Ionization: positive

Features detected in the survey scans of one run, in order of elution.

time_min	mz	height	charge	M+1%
0.09	112.960	1.2e1	-	-
0.12	143.961	2.3e1	-	-
0.14	186.962	3.2e1	-	-
0.14	158.003	8.1e0	-	-
0.16	182.984	1.4e1	-	-
0.17	107.954	1.1e1	-	-
0.18	135.952	1.5e1	-	-
0.19	155.008	1.5e1	-	-
0.22	186.957	2.0e1	-	-
0.22	100.933	8.1e0	-	-
0.24	117.940	2.9e1	-	-
0.25	142.966	2.1e1	-	-
0.25	107.950	8.1e0	-	-
0.26	145.936	2.4e1	-	-
0.30	182.991	1.1e1	-	-
0.30	114.968	1.2e1	-	-
0.30	281.057	8.1e0	-	-
0.35	102.096	1.7e1	-	-
0.37	130.964	2.6e1	-	-
0.38	118.945	1.3e1	-	-
0.39	107.954	1.2e1	-	-
0.40	186.961	1.9e1	-	-
0.41	130.971	3.5e1	-	-
0.41	117.941	2.1e1	-	-
0.42	143.965	2.7e1	-	-
0.47	186.968	2.1e1	-	-
0.47	128.956	3.6e1	-	-
0.47	182.974	1.0e1	-	-
0.48	135.947	1.6e1	-	-
0.48	142.965	1.3e1	-	-
0.49	107.961	7.1e0	-	-
0.51	145.935	2.5e1	-	-
0.52	113.967	5.1e1	-	-
0.53	143.962	2.4e1	-	-
0.54	182.967	1.4e1	-	-
0.55	158.005	1.3e1	-	-
0.56	135.946	1.7e1	-	-
0.57	102.095	1.5e1	-	-
0.58	241.891	9.1e0	-	-
0.60	145.938	2.8e1	-	-
0.61	112.960	1.1e1	-	-
0.61	159.965	7.6e0	-	-
0.62	117.938	2.6e1	-	-
0.62	114.972	8.1e0	-	-
0.63	142.967	1.5e1	-	-
0.63	186.964	2.9e1	-	-
0.64	118.948	1.4e1	-	-
0.65	163.938	9.1e0	-	-
0.69	203.930	1.7e1	-	-
0.70	270.954	6.1e1	-	-
0.70	269.955	6.0e1	-	-
0.70	411.936	4.7e1	-	-
0.70	728.852	1.5e1	-	-
0.70	218.988	1.3e1	-	-
0.71	412.930	6.0e1	-	-
0.71	441.886	5.8e1	-	-
0.71	555.867	4.6e1	-	-
0.71	117.950	4.6e1	-	-
0.71	256.948	4.2e1	-	-
0.71	612.901	4.0e1	-	-
0.71	702.807	3.9e1	-	-
0.71	170.074	3.9e1	-	-
0.71	123.043	3.6e1	-	-
0.71	327.902	3.5e1	-	-
0.71	115.993	2.8e1	-	-
0.71	703.798	2.7e1	-	-
0.71	127.027	2.2e1	-	-
0.71	869.842	2.0e1	-	-
0.71	151.955	1.6e1	-	-
0.71	113.016	1.4e1	-	-
0.71	600.820	1.3e1	-	-
0.72	215.920	5.4e1	-	-
0.72	296.951	5.4e1	-	-
0.72	300.908	4.7e1	-	-
0.72	133.002	3.8e1	-	-
0.72	222.915	3.0e1	-	-
0.72	131.042	2.1e1	-	-
0.72	899.810	1.7e1	-	-
0.73	100.028	4.9e1	-	-
0.73	330.863	2.8e1	-	-
0.73	105.966	9.1e0	-	-
0.74	113.971	2.3e1	-	-
0.78	997.545	5.6e1	-	-
0.78	1199.463	4.7e1	-	-
0.78	1250.430	4.5e1	-	-
0.78	1370.391	3.6e1	-	-
0.79	888.560	5.8e1	-	-
0.79	1384.350	5.7e1	-	-
0.79	1208.432	5.6e1	-	-
0.79	1452.351	5.9e1	-	-
0.79	1091.501	5.8e1	-	-
0.79	1468.343	5.1e1	-	-
0.79	1076.500	5.0e1	1	67
0.79	1254.413	3.8e1	-	-
0.83	468.750	4.1e1	-	-
0.83	204.876	3.2e1	-	-
0.84	258.118	4.6e1	-	-
0.84	176.894	3.6e1	-	-
0.85	149.068	5.7e1	-	-
0.85	131.058	4.3e1	-	-
0.85	109.032	1.1e1	-	-
0.87	177.066	3.0e1	-	-
0.87	114.974	1.5e1	-	-
0.87	322.974	1.3e1	-	-
0.88	118.088	4.9e1	-	-
0.88	277.036	2.2e1	-	-
0.89	517.003	3.3e1	-	-
0.90	513.136	2.2e1	-	-
0.92	161.095	5.4e1	-	-
0.93	133.063	4.8e1	-	-
0.94	783.223	6.2e1	-	-
0.94	489.196	5.9e1	-	-
0.94	712.706	5.4e1	-	-
0.94	652.243	5.0e1	-	-
0.94	115.041	4.0e1	-	-
0.94	475.185	3.6e1	-	-
0.94	104.071	2.1e1	-	-
0.94	120.070	1.6e1	-	-
0.95	558.099	6.2e1	-	-
0.95	134.051	5.6e1	-	-
0.95	713.217	4.6e1	-	-
0.95	189.041	3.3e1	-	-
0.95	187.109	2.5e1	-	-
0.96	414.050	4.7e1	-	-
0.96	152.060	4.6e1	-	-
0.96	541.656	4.2e1	-	-
0.96	136.064	3.9e1	-	-
0.96	112.053	3.4e1	-	-
0.96	708.228	3.0e1	-	-
0.96	955.240	1.7e1	-	-
0.96	354.112	2.8e1	-	-
0.96	120.070	1.6e1	-	-
0.97	775.150	3.6e1	-	-
0.97	805.194	2.9e1	-	-
0.97	799.138	2.3e1	-	-
0.97	157.013	2.2e1	-	-
0.98	495.030	3.6e1	-	-
0.98	674.168	1.4e1	-	-
0.99	275.997	6.3e1	-	-
0.99	859.137	6.0e1	1	34
0.99	457.022	1.9e1	-	-
1.00	531.066	4.2e1	-	-
1.00	433.021	2.2e1	-	-
1.00	463.072	1.9e1	-	-
1.01	397.042	2.4e1	-	-
1.01	897.081	1.3e1	-	-
1.02	231.976	1.3e1	-	-
1.02	175.120	8.1e0	-	-
1.03	147.077	2.1e1	-	-
1.03	134.046	1.9e1	-	-
1.03	553.055	1.7e1	-	-
1.03	500.134	1.4e1	-	-
1.04	116.070	9.1e0	-	-
1.05	157.013	2.0e1	-	-
1.06	185.008	2.6e1	-	-
1.06	259.962	9.1e0	-	-
1.07	129.021	1.9e1	-	-
1.07	105.111	1.1e1	-	-
1.07	113.966	2.2e1	-	-
1.07	230.994	2.2e1	-	-
1.08	348.079	1.8e1	-	-
1.08	395.006	1.2e1	-	-
1.09	321.966	2.8e1	-	-
1.09	127.043	2.7e1	-	-
1.09	157.018	2.5e1	-	-
1.09	261.037	1.7e1	-	-
1.10	543.137	4.6e1	-	-
1.10	334.980	1.7e1	-	-
1.11	141.022	9.1e0	-	-
1.11	324.968	9.1e0	-	-
1.12	322.973	3.8e1	-	-
1.12	138.061	1.3e1	-	-
1.12	101.024	1.3e1	-	-
1.12	333.965	1.6e1	-	-
1.12	177.955	8.8e0	-	-
1.12	104.071	8.1e0	-	-
1.15	363.014	2.6e1	-	-
1.18	148.063	4.5e1	-	-
1.18	275.994	2.4e1	-	-
1.18	265.018	1.7e1	-	-
1.18	128.955	2.2e1	-	-
1.19	189.038	1.4e1	-	-
1.20	130.050	3.4e1	-	-
1.21	128.037	8.1e0	-	-
1.23	275.991	3.2e1	-	-
1.23	245.119	1.1e1	-	-
1.23	143.966	1.1e1	-	-
1.24	277.110	3.4e1	-	-
1.24	158.961	2.6e1	-	-
1.24	110.010	8.1e0	-	-
1.24	136.060	7.8e0	-	-
1.25	130.974	2.0e1	-	-
1.26	117.939	8.4e0	-	-
1.27	396.039	2.2e1	-	-
1.28	152.059	3.5e1	-	-
1.29	127.041	1.8e1	-	-
1.29	185.953	8.3e0	-	-
1.29	115.043	2.9e1	-	-
1.29	102.094	1.5e1	-	-
1.30	136.064	4.7e1	-	-
1.31	308.098	3.7e1	-	-
1.32	124.039	2.1e1	-	-
1.32	157.019	2.0e1	-	-
1.33	175.116	1.0e1	-	-
1.34	129.023	1.6e1	-	-
1.34	117.939	1.1e1	-	-
1.34	303.979	1.0e1	-	-
1.35	102.098	1.5e1	-	-
1.35	259.962	9.2e0	-	-
1.36	242.994	4.6e1	-	-
1.36	128.956	2.7e1	-	-
1.36	130.970	2.4e1	-	-
1.36	244.996	7.1e0	-	-
1.37	141.964	5.1e1	-	-
1.37	143.036	2.2e1	-	-
1.37	185.969	1.2e1	-	-
1.39	382.087	7.7e0	-	-
1.40	186.964	1.1e1	-	-
1.40	396.057	9.0e0	-	-
1.41	115.040	1.4e1	-	-
1.42	104.055	2.9e1	-	-
1.42	433.965	8.8e0	-	-
1.45	113.967	3.3e1	-	-
1.45	123.056	1.0e1	-	-
1.46	329.932	2.0e1	-	-
1.46	212.964	9.1e0	-	-
1.47	405.993	6.2e1	-	-
1.47	143.035	5.9e1	-	-
1.47	116.072	9.1e0	-	-
1.48	157.018	5.3e1	-	-
1.48	141.024	3.9e1	-	-
1.48	462.987	3.8e1	-	-
1.48	247.133	3.5e1	-	-
1.48	130.051	2.4e1	-	-
1.48	148.067	2.2e1	-	-
1.48	104.109	1.9e1	-	-
1.48	137.048	1.1e1	-	-
1.49	409.026	5.3e1	-	-
1.49	175.027	4.7e1	-	-
1.49	187.114	3.1e1	-	-
1.49	391.985	3.0e1	-	-
1.50	147.031	5.8e1	-	-
1.50	263.961	3.1e1	-	-
1.50	287.985	2.6e1	-	-
1.51	229.155	4.7e1	-	-
1.51	201.958	3.0e1	-	-
1.51	130.016	1.9e1	-	-
1.51	332.141	1.6e1	-	-
1.51	201.963	3.4e1	-	-
1.51	189.039	1.5e1	-	-
1.51	115.002	8.1e0	-	-
1.56	256.134	2.0e1	-	-
1.56	185.000	8.1e0	-	-
1.56	153.043	1.6e1	-	-
1.56	111.033	7.1e0	-	-
1.57	158.960	3.4e1	-	-
1.57	128.956	2.7e1	-	-
1.59	170.084	2.5e1	-	-
1.60	130.051	5.1e1	-	-
1.62	228.971	4.9e1	-	-
1.62	189.039	9.1e0	-	-
1.63	211.972	1.7e1	-	-
1.64	112.963	9.1e0	-	-
1.66	102.093	1.7e1	-	-
1.67	113.964	3.9e1	-	-
1.68	145.929	9.1e0	-	-
1.69	139.007	1.5e1	-	-
1.69	115.040	9.1e0	-	-
1.70	130.969	2.2e1	-	-
1.71	128.953	2.2e1	-	-
1.71	118.948	8.1e0	-	-
1.72	186.970	1.6e1	-	-
1.74	158.962	4.5e1	-	-
1.75	117.939	1.8e1	-	-
1.76	158.008	8.1e0	-	-
1.76	139.002	7.1e0	-	-
1.77	643.186	2.1e1	-	-
1.77	114.976	1.2e1	-	-
1.77	139.024	9.5e0	-	-
1.78	322.591	2.5e1	-	-
1.78	143.961	1.9e1	-	-
1.78	148.063	1.1e1	-	-
1.78	538.133	1.2e1	-	-
1.79	349.066	8.1e0	-	-
1.81	514.134	1.9e1	-	-
1.83	128.957	2.8e1	-	-
1.85	229.161	3.9e1	-	-
1.86	145.931	9.4e0	-	-
1.86	205.126	8.1e0	-	-
1.88	119.052	4.8e1	-	-
1.88	241.165	3.4e1	-	-
1.88	298.576	3.0e1	-	-
1.88	524.217	2.2e1	-	-
1.88	409.101	1.5e1	-	-
1.88	668.069	1.1e1	-	-
1.89	183.086	6.2e1	-	-
1.89	269.165	5.7e1	-	-
1.89	152.061	5.2e1	-	-
1.89	145.971	9.9e0	-	-
1.89	328.164	2.4e1	-	-
1.90	102.097	1.6e1	-	-
1.90	115.966	9.5e0	-	-
1.92	170.047	4.8e1	-	-
1.93	169.020	2.6e1	-	-
1.93	142.049	1.3e1	-	-
1.94	158.965	4.8e1	-	-
1.94	117.942	1.0e1	-	-
1.96	133.110	3.1e1	-	-
1.97	114.974	1.3e1	-	-
1.98	241.160	3.1e1	-	-
1.98	260.167	3.1e1	-	-
1.98	128.954	2.5e1	-	-
1.98	121.066	1.8e1	-	-
1.99	247.131	2.6e1	-	-
2.00	113.969	4.5e1	-	-
2.02	780.327	1.2e1	-	-
2.02	158.007	8.1e0	-	-
2.07	141.963	6.1e1	-	-
2.08	111.023	1.2e1	-	-
2.09	142.969	8.1e0	-	-
2.11	143.963	1.5e1	-	-
2.11	102.097	1.5e1	-	-
2.13	171.033	1.7e1	-	-
2.13	145.931	1.0e1	-	-
2.17	384.028	1.5e1	-	-
2.19	113.967	5.7e1	-	-
2.19	261.148	4.8e1	-	-
2.19	130.971	4.1e1	-	-
2.19	139.023	9.7e0	-	-
2.21	112.964	1.1e1	-	-
2.22	568.151	3.4e1	-	-
2.22	100.510	9.1e0	-	-
2.22	186.957	1.6e1	-	-
2.22	159.962	1.0e1	-	-
2.25	114.972	1.4e1	-	-
2.26	158.000	1.0e1	-	-
2.27	102.018	9.1e0	-	-
2.27	155.011	1.3e1	-	-
2.30	186.962	2.2e1	-	-
2.30	166.069	8.1e0	-	-
2.33	189.123	2.5e1	-	-
2.33	143.961	8.6e0	-	-
2.33	114.969	1.5e1	-	-
2.34	283.136	3.0e1	-	-
2.34	102.093	2.0e1	-	-
2.34	331.204	9.1e0	-	-
2.35	145.940	1.2e1	-	-
2.38	158.006	1.6e1	-	-
2.39	217.163	3.0e1	-	-
2.42	115.967	1.4e1	-	-
2.44	328.205	1.9e1	-	-
2.44	186.959	2.2e1	-	-
2.46	247.133	4.3e1	-	-
2.49	158.002	9.6e0	-	-
2.50	155.008	1.6e1	-	-
2.50	116.078	1.1e1	-	-
2.51	116.074	1.0e1	-	-
2.54	130.972	3.3e1	-	-
2.55	103.057	3.5e1	-	-
2.55	102.096	1.5e1	-	-
2.55	114.969	1.4e1	-	-
2.60	111.022	2.0e1	-	-
2.61	186.963	2.6e1	-	-
2.62	115.966	9.1e0	-	-
2.63	130.972	4.6e1	-	-
2.65	111.025	2.0e1	-	-
2.65	404.158	2.0e1	-	-
2.66	155.036	3.1e1	-	-
2.66	137.025	2.2e1	-	-
2.66	157.139	9.1e0	-	-
2.68	281.157	4.5e1	-	-
2.69	186.958	2.3e1	-	-
2.69	154.998	1.3e1	-	-
2.70	114.972	1.3e1	-	-
2.70	139.027	9.9e0	-	-
2.71	308.099	4.1e1	-	-
2.71	143.959	8.1e0	-	-
2.73	182.972	9.1e0	-	-
2.74	290.170	1.3e1	-	-
2.75	117.936	8.9e0	-	-
2.77	114.975	1.4e1	-	-
2.77	110.023	8.1e0	-	-
2.78	128.955	3.9e1	-	-
2.78	308.094	2.2e1	-	-
2.79	260.170	2.6e1	-	-
2.79	111.020	2.3e1	-	-
2.81	115.967	1.6e1	-	-
2.82	159.970	9.5e0	-	-
2.82	143.964	9.1e0	-	-
2.84	158.006	2.0e1	-	-
2.84	102.095	1.9e1	-	-
2.85	132.100	1.6e1	-	-
2.86	145.934	1.2e1	-	-
2.88	143.964	8.3e0	-	-
2.89	130.969	4.5e1	-	-
2.89	111.980	1.1e1	-	-
2.90	172.002	8.1e0	-	-
2.93	141.961	6.0e1	-	-
2.93	115.968	1.3e1	-	-
2.93	319.144	5.1e1	-	-
